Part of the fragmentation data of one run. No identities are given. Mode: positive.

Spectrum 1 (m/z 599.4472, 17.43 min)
107.9669:2 437.3924:1 513.3018:6 514.3047:2 597.4309:13 599.4464:100

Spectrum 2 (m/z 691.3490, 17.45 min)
107.9670:3 184.0729:3 353.2656:3 361.0723:4 529.2961:85 530.2994:24 539.3180:7 549.4862:9 550.4869:4 691.3473:100

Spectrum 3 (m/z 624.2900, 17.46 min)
57.0705:3 83.0858:3 85.1015:3 89.0600:4 107.9668:8 133.0855:3 284.8128:3 369.7895:7 539.3168:100 540.3207:35

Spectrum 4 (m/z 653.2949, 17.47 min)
107.9668:11 313.2728:8 565.2768:14 566.2855:100 567.2897:42 593.2723:13 594.2781:8 621.2693:13 622.2723:7 653.2923:26

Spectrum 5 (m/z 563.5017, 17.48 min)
57.0705:40 69.0703:34 71.0860:45 81.0702:52 83.0858:51 85.1014:35 95.0856:65 97.1013:44 109.1011:43 563.4982:100

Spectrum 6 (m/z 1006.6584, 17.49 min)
259.1678:40 321.1319:56 377.1941:53 415.1732:72 469.1845:40 487.1945:93 543.2567:44 599.3199:42 635.2458:100 636.2494:39

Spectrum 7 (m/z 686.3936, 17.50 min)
95.0855:4 107.9668:7 239.2358:35 240.2392:6 313.2722:100 314.2757:22 331.2827:12 599.4467:21 600.4504:17 601.4537:4

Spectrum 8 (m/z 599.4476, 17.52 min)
107.9668:2 192.9440:1 277.9210:1 311.2924:1 513.3015:3 514.3059:2 597.4307:11 599.4462:100

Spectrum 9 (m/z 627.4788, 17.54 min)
89.0600:4 107.9669:3 133.0855:2 223.0622:2 355.0682:7 540.3199:11 541.3224:8 625.3082:5 625.4626:22 627.4781:100

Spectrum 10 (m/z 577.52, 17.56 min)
69.0703:26 81.0702:39 83.0858:59 95.0857:52 97.1013:100 109.1012:40 111.1168:61 123.1166:32 125.1322:33 379.3917:40

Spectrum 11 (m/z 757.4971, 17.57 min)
86.0603:3 95.0855:2 176.9915:2 195.0022:100 196.0058:3 563.5001:11 564.5057:4 575.5010:1 585.4846:4 586.4859:2

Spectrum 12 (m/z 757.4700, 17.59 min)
86.0602:3 95.0856:2 176.9915:2 195.0022:100 196.0055:2 539.3196:3 563.5018:11 564.5042:4 585.4817:3 757.4703:54

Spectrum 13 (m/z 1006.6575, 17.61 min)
259.1680:42 321.1317:47 377.1941:61 415.1732:78 469.1831:42 487.1937:91 539.3166:86 543.2566:45 599.3188:45 635.2460:100

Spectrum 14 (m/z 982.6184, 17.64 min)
294.2780:6 325.2722:100 326.2756:19 448.2805:6 465.1921:22 466.1955:5 466.2911:4 467.2029:25 539.3169:18 540.3212:6

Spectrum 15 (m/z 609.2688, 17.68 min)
259.0772:3 299.0691:3 355.0675:3 539.3165:100 540.3203:60 541.3229:15 542.3239:3 549.2474:8 550.2503:3 609.2676:38

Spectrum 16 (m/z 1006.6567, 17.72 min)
259.1682:41 321.1315:52 377.1940:54 415.1730:74 471.2358:40 487.1940:91 543.2561:37 599.3186:43 635.2456:100 691.3084:38

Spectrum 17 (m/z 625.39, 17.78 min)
107.9668:2 369.7900:1 539.3168:86 540.3199:35 541.3221:7 623.4424:1 625.3854:100

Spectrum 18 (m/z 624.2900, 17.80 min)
89.0599:1 107.9669:2 133.0851:1 369.7899:1 539.3170:100 540.3203:33 541.3221:2 555.3107:1

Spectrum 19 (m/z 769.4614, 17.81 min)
187.0569:92 195.0022:100 577.5163:17 578.5211:17 599.4423:30 600.4518:13 605.3935:52 606.3967:27 607.4086:10 769.4588:48

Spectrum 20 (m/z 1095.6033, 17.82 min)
107.9669:2 187.0571:2 539.3182:2 817.3781:14 818.3854:4 843.3956:5 933.5541:2 1011.6128:37 1012.6212:7 1095.6025:100

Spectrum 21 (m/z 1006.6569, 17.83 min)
321.1320:49 377.1942:57 415.1732:80 469.1837:39 471.2360:45 487.1940:97 543.2562:40 599.3190:40 635.2458:100 653.2566:36

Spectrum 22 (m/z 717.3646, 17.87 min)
75.0454:8 96.0457:2 107.9679:3 361.0725:4 379.2800:4 555.3115:88 556.3152:30 575.4993:2 577.5160:7 717.3635:100

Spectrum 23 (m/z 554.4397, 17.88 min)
81.0702:3 115.0388:2 123.1166:23 124.1201:2 283.2620:9 300.2879:3 340.3195:100 341.3228:24 366.3357:3 554.4396:25

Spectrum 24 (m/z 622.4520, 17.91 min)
86.0351:100 171.0757:66 172.0598:13 502.3867:49 503.3902:19 519.4131:31 520.4134:15 539.3168:59 559.4198:35 560.4230:13

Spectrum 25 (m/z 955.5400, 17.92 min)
555.1857:100 556.1880:42 572.1879:41 573.1920:24 596.2101:10 615.4420:9 627.2062:74 628.2087:37 645.2167:47 646.2191:27

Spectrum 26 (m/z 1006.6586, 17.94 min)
321.1318:50 377.1940:61 415.1732:78 469.1835:39 471.2358:40 487.1941:90 525.2458:37 543.2567:45 599.3195:39 635.2460:100

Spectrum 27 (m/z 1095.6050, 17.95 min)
817.3791:13 818.3837:5 843.3950:5 844.3958:2 933.5480:2 1009.5977:1 1010.5985:1 1011.6124:55 1012.6155:11 1095.6028:100

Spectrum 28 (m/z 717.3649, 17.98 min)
75.0444:5 96.0444:5 107.9667:7 367.2961:6 377.0617:4 379.2791:5 555.3113:87 556.3151:30 577.5164:11 717.3629:100

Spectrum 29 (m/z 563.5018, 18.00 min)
57.0705:60 71.0860:68 83.0859:71 95.0858:91 97.1012:58 107.9669:65 109.1012:72 173.0776:65 259.1427:70 563.4949:100

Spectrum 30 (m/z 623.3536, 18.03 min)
86.0351:7 107.9670:2 171.0756:4 369.7894:2 502.3856:3 519.4162:2 539.3161:16 540.3215:3 559.4175:2 623.3522:100

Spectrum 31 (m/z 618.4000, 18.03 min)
107.9668:41 192.9437:18 267.1215:100 277.9207:18 323.1838:93 324.1873:16 415.1733:46 433.1837:15 471.2358:29 527.2980:29

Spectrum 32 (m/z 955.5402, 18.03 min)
277.9207:10 555.1855:100 556.1880:48 572.1879:38 573.1918:23 596.2098:7 627.2061:70 628.2086:35 645.2167:38 646.2184:19

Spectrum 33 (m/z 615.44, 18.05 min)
107.9668:68 109.1012:4 192.9438:26 259.1678:3 277.9207:21 528.3194:5 529.3228:3 539.2410:4 613.4438:6 615.4415:100

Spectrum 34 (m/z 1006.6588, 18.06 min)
321.1317:52 377.1942:56 415.1733:77 469.1837:39 471.2361:44 487.1941:89 525.2460:38 543.2564:41 599.3188:39 635.2460:100

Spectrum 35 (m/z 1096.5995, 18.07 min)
817.3796:12 818.3826:7 843.3935:5 844.3934:2 933.5494:2 1010.6044:2 1011.6122:100 1012.6159:69 1013.6153:7 1096.6056:64

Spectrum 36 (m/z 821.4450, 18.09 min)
149.0592:28 163.1111:23 198.9735:53 321.1317:100 377.1940:59 415.1729:65 469.1839:44 471.2355:31 487.1942:23 525.2471:27

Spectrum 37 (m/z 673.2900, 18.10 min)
107.9668:40 269.8652:46 354.8423:77 404.1956:41 432.1896:24 492.2104:33 581.2380:46 613.2621:43 641.2577:100 642.2620:49

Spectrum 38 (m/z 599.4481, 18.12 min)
107.9667:10 173.0775:2 192.9439:2 260.9305:3 277.9205:3 513.2997:2 515.3173:11 516.3180:2 597.4314:36 599.4460:100

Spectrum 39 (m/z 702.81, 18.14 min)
75.0444:6 95.0862:3 107.9668:100 192.9438:41 226.9503:9 243.9426:3 277.9207:62 362.8974:25 407.1456:3 563.4999:11

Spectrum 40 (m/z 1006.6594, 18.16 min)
321.1319:50 377.1944:54 415.1733:77 469.1839:40 471.2357:43 487.1941:89 543.2574:45 599.3192:44 635.2462:100 653.2563:39

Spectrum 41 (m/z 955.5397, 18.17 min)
277.9203:16 362.8981:11 555.1854:100 556.1879:43 572.1880:36 573.1921:25 627.2058:65 628.2083:34 645.2161:44 646.2188:22

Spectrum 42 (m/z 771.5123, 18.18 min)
107.9667:3 176.9913:3 195.0022:100 196.0057:3 515.3173:59 516.3206:25 517.3229:5 577.5167:8 578.5205:4 599.4991:3

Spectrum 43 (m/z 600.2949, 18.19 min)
107.9668:3 515.3168:100 516.3202:30 517.3226:2 598.4346:9

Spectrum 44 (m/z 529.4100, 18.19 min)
59.0609:2 89.0600:1 107.9667:36 133.0855:1 192.9436:12 277.9203:3 512.4380:3 527.3176:3 527.3902:1 529.4060:100

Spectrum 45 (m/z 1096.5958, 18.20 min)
515.3163:5 516.3190:2 817.3792:9 818.3842:4 843.3928:4 1010.6085:2 1011.6122:100 1012.6155:68 1013.6184:7 1096.6062:48

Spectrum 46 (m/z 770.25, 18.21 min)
107.9667:2 195.0022:42 277.9193:1 515.3170:100 516.3202:33 517.3228:3 577.5170:5 598.4341:1 599.4467:2 600.4485:1

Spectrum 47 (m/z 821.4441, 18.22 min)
149.0592:24 198.9735:36 321.1318:100 377.1941:56 415.1734:58 469.1838:45 471.2364:25 487.1945:21 515.3174:51 525.2463:26

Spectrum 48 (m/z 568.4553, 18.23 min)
81.0700:5 107.9667:11 123.1166:29 226.9509:7 311.2923:11 368.3506:100 369.3539:26 423.2883:9 566.3358:15 568.4546:32

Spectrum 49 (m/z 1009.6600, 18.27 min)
321.1315:38 377.1940:40 415.1730:47 416.1766:40 487.1935:50 488.1980:51 515.3169:100 516.3204:42 635.2460:36 636.2491:63

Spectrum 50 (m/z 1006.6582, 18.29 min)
321.1316:48 377.1942:55 415.1732:82 469.1837:37 471.2357:45 487.1938:96 525.2457:35 543.2568:42 599.3188:40 635.2460:100

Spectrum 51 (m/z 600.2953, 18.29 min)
107.9668:6 192.9439:2 260.9301:1 277.9211:2 515.3169:100 516.3204:31 517.3223:2 598.4352:14

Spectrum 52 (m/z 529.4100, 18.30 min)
59.0609:1 89.0599:1 107.9668:24 192.9437:8 277.9211:2 377.0590:1 512.4373:2 527.3165:1 527.3901:1 529.4056:100

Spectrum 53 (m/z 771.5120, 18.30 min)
107.9667:4 195.0022:100 196.0060:2 277.9203:3 515.3173:43 516.3204:16 517.3232:4 577.5165:10 578.5204:5 599.5011:3

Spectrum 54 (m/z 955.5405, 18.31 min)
107.9667:34 277.9210:38 362.8980:38 555.1851:100 556.1876:40 572.1885:35 627.2057:64 628.2083:36 645.2165:69 646.2185:37

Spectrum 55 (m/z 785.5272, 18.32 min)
107.9668:19 192.9437:7 195.0022:100 196.0058:4 277.9204:13 362.8983:6 515.3187:2 591.5303:7 592.5386:3 613.5107:2

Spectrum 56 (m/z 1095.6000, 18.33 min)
817.3785:14 818.3844:5 843.3956:5 844.3982:2 933.5496:2 1009.6002:7 1010.6010:6 1011.6127:97 1012.6161:20 1095.6030:100

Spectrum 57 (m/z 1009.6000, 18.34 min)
321.1320:20 377.1939:20 378.1977:14 415.1733:21 416.1765:19 487.1934:20 488.1978:23 635.2469:19 636.2496:30 1009.5967:100

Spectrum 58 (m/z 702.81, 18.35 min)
107.9668:100 192.9438:42 226.9507:7 277.9207:64 362.8980:24 375.1165:3 391.1122:4 407.1451:6 563.5016:6 581.2708:3

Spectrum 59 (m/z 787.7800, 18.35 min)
107.9668:86 124.0868:11 192.9438:40 195.0022:100 196.0058:8 277.9208:79 362.8979:44 447.8749:5 592.5374:5 617.5490:7

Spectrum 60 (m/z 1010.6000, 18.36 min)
107.9670:4 219.1732:8 321.1327:4 322.1356:4 378.1985:4 416.1773:4 489.2012:4 637.2550:4 733.4231:10 1010.5992:100

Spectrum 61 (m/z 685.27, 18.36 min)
59.0498:5 107.9668:29 192.9441:9 260.9302:11 277.9210:13 515.3168:100 516.3201:33 598.4301:9 599.4465:39 600.4485:17

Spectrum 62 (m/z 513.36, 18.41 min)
107.9668:42 173.0779:35 314.2752:22 438.1413:28 453.1642:27 454.1714:100 455.1750:24 481.1580:23 482.1656:37 513.3671:91

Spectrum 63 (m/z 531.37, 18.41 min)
73.0288:13 89.0600:4 107.9667:100 133.0855:4 177.1119:2 192.9436:36 243.9410:2 277.9206:25 362.8992:2 529.4056:50

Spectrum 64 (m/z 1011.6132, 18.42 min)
107.9671:1 219.1734:1 259.1705:1 733.4261:1 734.4385:1 1009.5961:15 1011.6111:100

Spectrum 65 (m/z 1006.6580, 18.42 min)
259.1682:100 260.1718:29 321.1318:25 377.1943:29 415.1733:39 471.2357:19 487.1943:47 543.2561:21 599.3186:19 635.2460:46

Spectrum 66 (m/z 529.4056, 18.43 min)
107.9668:30 192.9437:10 277.9210:3 320.2549:1 377.0611:1 512.4353:2 527.3889:1 529.4055:100

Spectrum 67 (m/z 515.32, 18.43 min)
107.9668:20 175.9537:3 192.9438:6 260.9306:4 277.9210:3 454.1714:9 455.1755:3 482.1676:3 513.3666:5 515.3164:100

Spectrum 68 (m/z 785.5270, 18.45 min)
107.9668:24 124.0868:3 192.9439:9 195.0022:100 196.0060:4 277.9208:15 362.8978:7 591.5328:7 592.5357:4 613.5209:2

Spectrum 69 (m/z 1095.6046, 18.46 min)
277.9208:2 817.3788:14 818.3840:4 843.3916:4 844.4005:2 1009.5964:13 1010.6021:10 1011.6100:23 1012.6165:4 1095.6028:100

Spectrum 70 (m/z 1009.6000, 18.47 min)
107.9667:3 259.1676:3 277.9205:5 377.1953:3 415.1758:3 487.1964:4 488.1960:4 635.2475:3 636.2505:4 1009.5964:100

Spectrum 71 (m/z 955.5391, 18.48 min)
107.9667:33 277.9204:47 362.8974:36 555.1854:29 572.1877:37 627.2061:48 628.2086:25 645.2164:100 646.2189:49 677.2419:44

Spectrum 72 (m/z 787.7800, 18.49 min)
107.9667:99 124.0869:11 192.9437:51 195.0021:100 196.0055:7 277.9206:92 362.8976:49 447.8737:6 592.5374:7 617.5443:6

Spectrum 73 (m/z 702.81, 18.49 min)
107.9668:100 192.9438:43 226.9499:7 227.1995:6 243.9406:3 277.9207:65 362.8977:24 375.1174:3 407.1444:12 563.5017:6

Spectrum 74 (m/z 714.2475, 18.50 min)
89.0599:3 107.9668:9 192.9437:3 373.1011:5 377.0602:4 405.1275:4 543.4005:3 629.2704:100 630.2736:45 631.2747:4

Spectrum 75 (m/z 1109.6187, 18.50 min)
107.9668:6 277.9206:8 362.8965:7 447.8765:3 515.3181:6 629.2715:6 831.3947:15 832.3967:7 857.4170:5 1109.6184:100

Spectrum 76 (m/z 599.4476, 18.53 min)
107.9668:18 173.0778:4 175.9536:3 192.9437:5 260.9305:5 277.9203:5 515.3166:100 516.3204:20 597.4312:9 599.4468:83

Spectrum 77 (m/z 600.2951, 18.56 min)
107.9668:4 260.9308:1 277.9205:1 515.3167:100 516.3201:32 517.3217:2 598.4385:1

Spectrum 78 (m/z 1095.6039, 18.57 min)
515.3171:21 516.3199:19 517.3215:6 817.3787:14 818.3844:6 843.3943:4 1009.5942:7 1010.5977:5 1011.6100:8 1095.6024:100

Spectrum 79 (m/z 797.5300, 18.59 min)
73.0288:4 195.0021:100 196.0058:3 515.3212:6 541.3312:10 542.3354:5 603.5316:9 604.5352:4 625.5176:4 629.2703:28

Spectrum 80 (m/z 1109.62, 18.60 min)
107.9667:8 277.9208:14 362.8976:12 515.3168:70 516.3203:21 629.2709:4 831.3948:15 832.3965:6 857.4106:5 1109.6185:100

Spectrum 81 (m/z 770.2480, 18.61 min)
195.0021:14 515.3167:100 516.3199:33 517.3231:3 577.5159:2

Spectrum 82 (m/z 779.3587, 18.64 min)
173.0778:100 174.0812:6 198.9734:10 223.0624:4 355.0664:4 515.3177:7 589.5160:6 591.5313:11 629.2701:57 630.2737:27

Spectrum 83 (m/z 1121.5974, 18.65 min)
515.3168:100 516.3202:24 517.3206:2 629.2704:75 630.2737:28 631.2767:2

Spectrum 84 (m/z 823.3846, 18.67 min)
216.0834:16 217.1037:100 218.1070:7 515.3168:23 516.3208:4 537.2952:1 739.5387:2 821.5960:1

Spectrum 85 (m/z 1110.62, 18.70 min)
107.9667:9 277.9204:12 362.8975:12 515.3169:60 516.3201:23 517.3240:5 831.3956:21 832.3973:11 857.4097:9 1110.6213:100

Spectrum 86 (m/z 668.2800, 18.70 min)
89.0601:2 107.9667:4 176.0925:1 243.9406:2 515.3170:100 516.3201:31 517.3225:2 537.2986:3 599.4448:2 629.2706:10

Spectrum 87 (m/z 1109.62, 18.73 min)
107.9667:5 277.9207:8 362.8976:8 447.8760:3 515.3169:41 516.3203:12 831.3948:15 832.3982:6 857.4097:6 1109.6189:100

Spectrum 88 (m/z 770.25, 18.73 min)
107.9668:3 195.0022:25 226.9503:1 277.9218:2 515.3169:100 516.3201:32 517.3226:3 577.5153:4 685.4124:1

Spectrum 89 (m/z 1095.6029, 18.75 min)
107.9670:2 277.9212:2 362.8978:2 515.3168:23 516.3199:19 517.3222:5 817.3792:14 818.3834:4 843.3943:5 1095.6031:100

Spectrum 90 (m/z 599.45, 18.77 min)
107.9654:5 173.0783:1 192.9439:2 260.9305:1 277.9210:2 515.3169:100 516.3203:21 597.4328:2 599.4473:17

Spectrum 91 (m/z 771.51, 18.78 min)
107.9667:7 195.0021:100 277.9209:4 515.3168:96 516.3203:40 517.3223:9 577.5163:10 578.5182:5 599.5114:3 685.4129:4

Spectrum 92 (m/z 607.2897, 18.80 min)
547.2681:10 548.2702:4 605.2755:1 607.2886:100

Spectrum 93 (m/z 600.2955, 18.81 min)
107.9667:8 175.9533:1 192.9437:3 260.9310:3 277.9206:3 515.3167:100 516.3199:31 517.3213:2 598.4415:1

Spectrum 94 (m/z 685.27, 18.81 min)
107.9667:10 192.9440:3 260.9308:4 277.9206:5 497.3072:2 515.3166:100 516.3199:32 599.4469:7 600.4504:3 683.4301:14

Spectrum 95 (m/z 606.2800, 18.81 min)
107.9669:2 170.0916:2 459.2148:6 460.2207:2 519.2358:3 546.2567:3 547.2679:100 548.2721:16 575.2610:5 606.2801:37

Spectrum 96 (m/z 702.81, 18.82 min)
107.9668:100 175.9542:2 192.9436:40 226.9506:12 243.9410:6 277.9205:65 362.8975:27 407.1428:4 515.3177:3 563.5049:4

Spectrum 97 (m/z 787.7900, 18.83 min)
107.9667:100 124.0867:17 192.9436:45 195.0022:77 196.0067:7 226.9510:7 243.9397:9 277.9207:89 362.8975:54 515.3171:11

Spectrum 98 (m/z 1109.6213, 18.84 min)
107.9668:2 277.9207:4 362.8976:4 515.3168:10 516.3191:2 831.3940:15 832.3964:6 857.4089:6 858.4131:2 1109.6178:100

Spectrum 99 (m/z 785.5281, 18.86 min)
107.9668:26 124.0869:6 192.9438:12 195.0022:100 277.9206:20 362.8980:8 515.3170:5 591.5311:7 592.5334:4 615.4382:4

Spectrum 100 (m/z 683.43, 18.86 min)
107.9668:12 173.0777:6 192.9437:3 260.9307:3 277.9197:4 515.3166:100 516.3192:4 599.4462:15 681.4982:2 683.4294:61

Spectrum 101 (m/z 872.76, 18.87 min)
107.9668:35 192.9437:18 277.9207:37 362.8977:26 533.2526:51 534.2554:23 592.2656:34 593.2727:100 594.2765:43 595.2803:11

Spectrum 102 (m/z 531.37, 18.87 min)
73.0288:14 89.0600:5 107.9668:100 133.0855:5 192.9437:33 226.9504:2 243.9405:2 277.9207:26 512.4366:2 529.2933:2

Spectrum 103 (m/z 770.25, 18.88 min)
107.9668:15 195.0021:100 226.9508:7 260.9312:7 277.9210:11 362.8968:6 515.3173:65 516.3201:21 577.5173:13 599.4476:6

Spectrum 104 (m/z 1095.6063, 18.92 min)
107.9669:4 277.9199:5 362.8986:4 467.2056:2 515.3184:3 817.3785:13 818.3867:5 843.3926:5 844.4028:2 1095.6023:100

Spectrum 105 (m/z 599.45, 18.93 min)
107.9652:31 173.0779:6 175.9536:6 192.9438:10 260.9307:11 277.9208:10 515.3167:100 516.3201:19 597.4298:9 599.4468:76

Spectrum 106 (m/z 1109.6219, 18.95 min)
107.9667:2 277.9205:2 362.8987:2 515.3177:3 771.4980:2 831.3947:15 832.3964:5 857.4103:6 858.4145:2 1109.6187:100

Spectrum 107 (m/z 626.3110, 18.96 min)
89.0599:1 107.9667:3 541.3325:100 542.3359:34 543.3389:2 624.4490:3 626.3042:5

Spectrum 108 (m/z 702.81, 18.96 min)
75.0444:5 107.9668:100 192.9437:42 226.9504:13 243.9401:8 277.9208:66 341.3025:5 342.3064:5 362.8971:27 563.4999:4

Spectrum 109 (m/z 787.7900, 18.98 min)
107.9667:92 124.0869:19 192.9436:46 195.0021:100 226.9513:11 243.9400:14 277.9206:85 362.8973:42 495.2898:11 592.5317:8

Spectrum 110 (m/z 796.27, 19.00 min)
73.0288:5 107.9667:2 195.0022:46 198.9733:3 311.2926:5 541.3326:100 542.3361:37 543.3373:3 603.5303:6 625.5181:3

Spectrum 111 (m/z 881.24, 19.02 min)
107.9668:4 192.9440:1 217.1039:16 218.1067:2 226.9496:1 277.9200:3 541.3324:100 542.3361:33 543.3391:3

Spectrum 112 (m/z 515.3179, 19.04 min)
107.9668:18 158.9634:2 175.9539:3 192.9438:5 226.9507:3 243.9399:1 260.9299:3 277.9211:3 513.3536:3 515.3164:100

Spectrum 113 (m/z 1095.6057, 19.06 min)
107.9671:3 277.9210:4 362.8989:3 467.2041:4 541.3320:10 542.3383:3 817.3797:12 818.3848:4 843.4006:6 1095.6022:100

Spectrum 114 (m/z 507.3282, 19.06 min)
71.0860:3 89.0600:3 96.9953:9 107.9668:12 120.0109:3 311.0881:5 355.0780:14 467.2031:69 468.2065:10 507.3268:100

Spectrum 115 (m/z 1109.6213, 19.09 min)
277.9223:2 362.8969:2 541.3323:5 542.3326:2 771.5006:1 831.3942:15 832.4009:5 857.4100:6 858.4117:2 1109.6188:100

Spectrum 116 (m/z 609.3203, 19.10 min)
259.0778:2 299.0688:2 355.0681:2 541.3325:100 542.3361:34 543.3389:3 547.2656:2 563.3120:2 607.2891:12 607.4974:1

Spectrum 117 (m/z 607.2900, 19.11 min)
101.0709:3 107.9669:4 110.0712:3 170.0919:4 337.1777:2 541.3325:82 547.2684:11 548.2714:5 605.3987:2 607.2886:100

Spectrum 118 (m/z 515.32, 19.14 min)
107.9668:34 175.9537:5 192.9437:9 226.9504:6 260.9306:6 277.9210:4 431.1872:6 513.3463:5 513.4100:5 515.3162:100

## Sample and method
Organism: Nostoc punctiforme
Mass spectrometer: Q Exactive
Preparation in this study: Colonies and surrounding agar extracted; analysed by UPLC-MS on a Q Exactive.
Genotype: wild type
Extract: colony and surrounding agar
Strain: ATCC 29133 (PCC 73102)
Data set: Nostoc punctiforme ATCC 29133
